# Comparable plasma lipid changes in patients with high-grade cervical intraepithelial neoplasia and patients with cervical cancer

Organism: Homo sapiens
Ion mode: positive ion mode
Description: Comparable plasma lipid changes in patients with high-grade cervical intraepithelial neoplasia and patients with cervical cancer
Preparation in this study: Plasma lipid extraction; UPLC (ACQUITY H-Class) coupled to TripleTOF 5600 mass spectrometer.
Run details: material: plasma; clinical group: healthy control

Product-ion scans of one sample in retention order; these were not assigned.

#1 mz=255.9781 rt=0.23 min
masses: [84.085, 127.088, 133.081, 196.915, 214.952, 239.141, 239.150, 239.154, 239.180, 255.976]
heights: [10, 10, 10, 21, 10, 37, 100, 31, 10, 21]

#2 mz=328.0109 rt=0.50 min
masses: [174.997, 175.991, 252.004, 279.228, 283.178, 311.253, 311.265, 328.009, 328.014]
heights: [24, 37, 49, 24, 49, 37, 49, 63, 100]

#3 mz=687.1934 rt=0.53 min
masses: [624.888, 624.938, 655.813, 656.366, 656.500, 664.929, 665.305, 665.782, 668.852, 670.307, 672.002, 678.309, 685.281, 687.184, 687.191]
heights: [13, 13, 6, 6, 6, 6, 6, 6, 6, 6, 6, 6, 6, 50, 100]

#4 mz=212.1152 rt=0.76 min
masses: [58.074, 119.061, 168.148, 195.099, 195.123, 196.154, 200.208, 212.115, 212.119]
heights: [5, 11, 11, 11, 17, 5, 5, 78, 100]

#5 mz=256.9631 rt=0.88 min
masses: [98.975, 164.082, 173.126, 215.134, 240.145, 256.960, 256.965]
heights: [13, 8, 13, 8, 8, 100, 62]

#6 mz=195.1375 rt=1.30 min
masses: [58.069, 83.067, 89.060, 133.019, 133.079, 133.086, 135.125, 151.093, 153.082, 153.098]
heights: [20, 20, 39, 20, 20, 100, 20, 20, 39, 39]

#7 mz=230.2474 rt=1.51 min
masses: [59.061, 101.039, 102.090, 102.102, 126.125, 127.076, 128.070, 128.089, 128.956, 129.028, 156.074, 170.077, 170.121, 170.872, 171.112, 172.112, 186.134, 188.112, 213.133, 213.153, 213.189, 230.245, 230.247, 230.249]
heights: [4, 4, 4, 4, 4, 4, 4, 4, 4, 4, 4, 4, 4, 4, 4, 4, 4, 9, 4, 4, 4, 100, 50, 64]

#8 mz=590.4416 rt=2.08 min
masses: [133.076, 253.137, 502.173, 502.806, 502.854, 528.818, 528.864, 528.906, 529.803, 530.210, 573.394, 590.449]
heights: [16, 16, 16, 16, 16, 16, 16, 16, 16, 16, 33, 100]

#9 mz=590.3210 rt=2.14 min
masses: [531.245, 573.395, 576.552, 590.315, 590.329]
heights: [7, 7, 7, 100, 93]

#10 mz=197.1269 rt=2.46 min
masses: [84.078, 113.037, 152.923, 152.932, 155.075, 155.089, 155.124, 197.129]
heights: [6, 24, 11, 24, 18, 18, 11, 100]

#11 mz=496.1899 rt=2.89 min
masses: [104.108, 184.074, 478.331]
heights: [43, 100, 92]

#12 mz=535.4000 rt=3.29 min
masses: [480.341, 519.136, 526.888, 527.403, 535.393, 535.403]
heights: [17, 11, 22, 11, 55, 100]

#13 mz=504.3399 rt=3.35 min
masses: [104.112, 119.084, 131.116, 218.110, 361.223, 371.219, 375.209, 377.232, 388.859, 398.878, 403.187, 420.227, 421.931, 437.158, 444.765, 504.338]
heights: [5, 5, 5, 5, 5, 5, 5, 5, 5, 5, 5, 5, 5, 5, 5, 100]

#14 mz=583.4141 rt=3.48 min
masses: [197.133, 565.404, 581.584, 583.411]
heights: [10, 25, 5, 100]

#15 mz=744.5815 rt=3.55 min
masses: [292.169, 727.531, 744.573, 744.580, 744.588]
heights: [4, 7, 81, 74, 100]

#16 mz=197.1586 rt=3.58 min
masses: [73.030, 113.033, 155.076, 155.083]
heights: [16, 51, 100, 67]

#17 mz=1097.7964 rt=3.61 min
masses: [59.064, 617.371, 974.984, 975.116, 976.825, 992.279, 992.350, 994.167, 1006.837, 1009.115, 1013.082, 1029.201, 1035.629, 1097.785, 1097.799]
heights: [5, 5, 5, 5, 5, 5, 5, 5, 5, 5, 5, 5, 5, 100, 72]

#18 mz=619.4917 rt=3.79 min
masses: [314.920, 575.867, 619.496]
heights: [5, 10, 100]

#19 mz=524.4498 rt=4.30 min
masses: [59.066, 283.176, 507.415, 507.428, 507.434, 524.446, 524.452]
heights: [3, 10, 17, 17, 10, 52, 100]

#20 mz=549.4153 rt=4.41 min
masses: [489.252, 540.880, 540.890, 540.900, 541.416, 549.411, 549.418]
heights: [10, 10, 16, 21, 16, 100, 84]

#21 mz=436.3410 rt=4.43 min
masses: [149.021, 391.277, 391.288, 391.293, 419.356, 419.376, 436.335, 436.344]
heights: [26, 30, 39, 26, 17, 35, 48, 100]

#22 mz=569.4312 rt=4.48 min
masses: [552.318, 552.445, 569.423, 569.433]
heights: [11, 11, 100, 77]

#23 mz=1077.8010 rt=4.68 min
masses: [749.845, 808.737, 829.729, 863.778, 891.709, 893.748, 894.669, 921.758, 923.844, 930.702, 935.937, 955.769, 955.856, 1014.062, 1015.894, 1016.016, 1077.793, 1077.803, 1077.817]
heights: [5, 5, 5, 5, 5, 5, 5, 5, 5, 5, 5, 5, 5, 5, 5, 5, 100, 89, 56]

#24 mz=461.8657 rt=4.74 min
masses: [341.017, 429.080, 445.087, 445.108, 445.119, 445.128, 445.134, 453.343, 461.869]
heights: [23, 31, 15, 69, 100, 69, 46, 31, 69]

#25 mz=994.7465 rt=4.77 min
masses: [483.304, 905.666, 991.273, 991.634, 991.914, 994.733, 994.746, 994.760]
heights: [4, 8, 4, 4, 4, 90, 83, 100]

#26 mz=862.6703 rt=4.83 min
masses: [300.188, 800.820, 862.660, 862.677]
heights: [4, 4, 100, 73]

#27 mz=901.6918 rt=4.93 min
masses: [673.816, 816.586, 816.635, 818.990, 901.680, 901.689]
heights: [6, 6, 12, 6, 100, 87]

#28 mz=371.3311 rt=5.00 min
masses: [111.048, 129.050, 129.053, 147.063, 241.177, 259.188, 259.198, 355.059]
heights: [24, 100, 100, 62, 62, 50, 62, 38]

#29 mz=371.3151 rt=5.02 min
masses: [129.052, 129.055, 129.058, 147.065, 147.075, 241.171, 241.186, 259.182, 259.189, 259.194, 371.314, 371.320]
heights: [15, 27, 15, 23, 12, 23, 23, 15, 35, 23, 80, 100]

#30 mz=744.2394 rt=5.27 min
masses: [59.063, 744.237, 744.245]
heights: [25, 100, 67]

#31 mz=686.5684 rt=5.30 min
masses: [132.137, 391.287, 640.536, 686.562, 686.573]
heights: [5, 11, 11, 100, 67]

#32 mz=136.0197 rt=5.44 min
masses: [74.067, 82.101, 88.023, 93.054, 94.049, 94.062, 108.076, 109.015, 109.066, 118.064, 118.093, 119.084, 136.016, 136.019, 136.023]
heights: [5, 5, 5, 5, 5, 5, 5, 5, 5, 5, 5, 5, 37, 47, 100]

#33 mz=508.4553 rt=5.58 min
masses: [55.058, 491.400, 491.415, 491.425, 491.431, 491.441, 491.462, 508.452, 508.461]
heights: [3, 13, 26, 41, 39, 34, 10, 100, 80]

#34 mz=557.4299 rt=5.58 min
masses: [59.070, 85.100, 548.890, 548.900, 557.427, 557.437]
heights: [6, 6, 11, 18, 82, 100]

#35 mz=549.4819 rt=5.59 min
masses: [540.893, 549.480, 549.487]
heights: [33, 100, 93]

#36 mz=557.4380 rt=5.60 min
masses: [59.064, 548.877, 548.911, 557.431, 557.444]
heights: [3, 6, 6, 54, 100]

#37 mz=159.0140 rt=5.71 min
masses: [98.972, 98.975, 98.978, 98.982, 99.983, 117.068]
heights: [47, 100, 44, 25, 6, 6]

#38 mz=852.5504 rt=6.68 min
masses: [655.781, 817.532, 850.013, 852.548, 852.557]
heights: [6, 11, 12, 100, 82]

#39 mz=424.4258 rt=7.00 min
masses: [59.063, 59.067, 88.112, 380.990, 407.357, 424.422]
heights: [31, 31, 10, 10, 5, 100]

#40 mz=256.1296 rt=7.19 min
masses: [89.057, 127.088, 133.083, 196.917, 239.143, 239.147, 239.158, 256.129]
heights: [11, 11, 11, 11, 50, 100, 22, 22]

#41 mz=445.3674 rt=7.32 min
masses: [59.062, 193.087, 289.287, 307.294, 307.299, 341.016, 445.369]
heights: [14, 14, 11, 11, 18, 11, 100]

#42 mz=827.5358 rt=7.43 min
masses: [550.477, 804.543, 804.559, 810.541, 820.446, 824.924, 825.038, 827.532, 827.544]
heights: [14, 7, 14, 7, 3, 3, 3, 66, 100]

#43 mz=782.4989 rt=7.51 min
masses: [492.271, 697.515, 782.490, 782.498, 782.506]
heights: [8, 23, 100, 69, 84]

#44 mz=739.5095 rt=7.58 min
masses: [503.295, 701.551, 701.570, 701.578, 701.589, 739.504, 739.512, 739.519]
heights: [8, 23, 12, 20, 12, 100, 84, 73]

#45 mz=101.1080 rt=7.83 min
masses: [53.053, 55.059, 57.050, 58.960, 59.059, 59.066, 59.075, 60.051, 101.107, 101.110]
heights: [5, 5, 5, 5, 5, 16, 5, 5, 100, 53]

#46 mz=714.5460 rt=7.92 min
masses: [184.072, 409.170, 414.247, 537.874, 590.824, 594.253, 608.908, 609.114, 626.844, 639.668, 652.814, 662.255, 670.308, 671.050, 681.589, 714.537, 714.545]
heights: [5, 5, 5, 5, 5, 5, 5, 5, 5, 5, 5, 5, 5, 5, 5, 100, 79]

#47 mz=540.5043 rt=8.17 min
masses: [59.061, 540.501, 540.508]
heights: [2, 100, 53]

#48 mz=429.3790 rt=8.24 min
masses: [59.059, 59.063, 59.069, 59.074, 177.086, 429.373, 429.385]
heights: [15, 20, 15, 10, 10, 90, 100]

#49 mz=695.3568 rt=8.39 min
masses: [651.043, 695.350, 695.357, 695.365]
heights: [8, 58, 89, 100]

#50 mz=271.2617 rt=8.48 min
masses: [85.098, 103.078, 128.953, 159.152, 179.143, 181.170, 187.069, 187.152, 201.169, 215.172, 271.262]
heights: [5, 10, 10, 5, 5, 5, 5, 5, 5, 5, 100]

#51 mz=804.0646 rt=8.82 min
masses: [184.076, 225.140, 300.201, 745.460, 746.525, 760.943, 773.871, 778.524, 778.571, 779.529, 779.608, 801.957]
heights: [100, 100, 100, 100, 100, 100, 100, 100, 100, 100, 100, 100]
